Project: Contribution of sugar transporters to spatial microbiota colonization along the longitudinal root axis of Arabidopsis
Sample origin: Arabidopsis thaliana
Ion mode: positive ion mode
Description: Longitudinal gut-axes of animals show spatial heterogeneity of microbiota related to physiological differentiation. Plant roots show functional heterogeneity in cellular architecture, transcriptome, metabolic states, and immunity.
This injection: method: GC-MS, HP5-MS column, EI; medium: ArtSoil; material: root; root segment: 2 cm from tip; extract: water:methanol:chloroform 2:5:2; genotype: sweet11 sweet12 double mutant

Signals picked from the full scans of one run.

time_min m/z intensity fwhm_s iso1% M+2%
9.45 445.1 3.5e3 2 35 17
9.45 268.9 2.6e3 1 23 14
9.46 267.0 1.2e4 2 - -
9.46 443.2 1.2e4 1 47 -
9.46 339.0 2.3e3 1 33 -
9.46 322.9 1.6e3 2 - -
9.46 224.0 1.6e3 1 - -
9.46 205.0 1.6e3 2 - -
9.46 217.1 2.6e3 1 - -
9.48 225.1 1.8e3 2 17 -
9.48 341.0 2.1e3 5 - -
9.51 61.0 2.6e3 2 - -
9.51 119.0 2.4e3 2 - -
9.51 105.0 2.3e3 2 - -
9.51 171.1 3.8e3 2 - -
9.51 187.1 3.2e3 2 - -
9.51 159.0 2.6e3 2 - -
9.51 153.1 2.4e3 2 - -
9.51 185.0 1.9e3 2 - -
9.51 82.1 1.2e4 2 - -
9.51 81.1 8.7e3 2 - -
9.51 157.1 8.4e3 1 17 -
9.51 67.1 8.3e3 2 - -
9.51 86.1 5.0e3 2 - -
9.51 68.2 4.0e3 2 - -
9.51 143.0 3.0e3 2 - -
9.51 141.1 2.5e3 2 - -
9.51 101.0 2.0e3 2 - -
9.51 172.1 1.6e3 1 - -
9.52 139.0 1.6e3 2 - -
9.53 240.0 1.9e3 1 - -
9.55 241.0 2.8e3 2 - -
9.56 209.0 1.9e3 2 - -
9.59 174.1 6.9e3 2 19 13
9.59 151.0 2.2e3 1 - -
9.59 119.0 2.9e3 2 - -
9.59 193.0 2.5e3 2 - -
9.60 86.0 1.7e3 2 - -
9.60 132.0 4.3e3 2 - -
9.60 72.1 3.5e3 2 - -
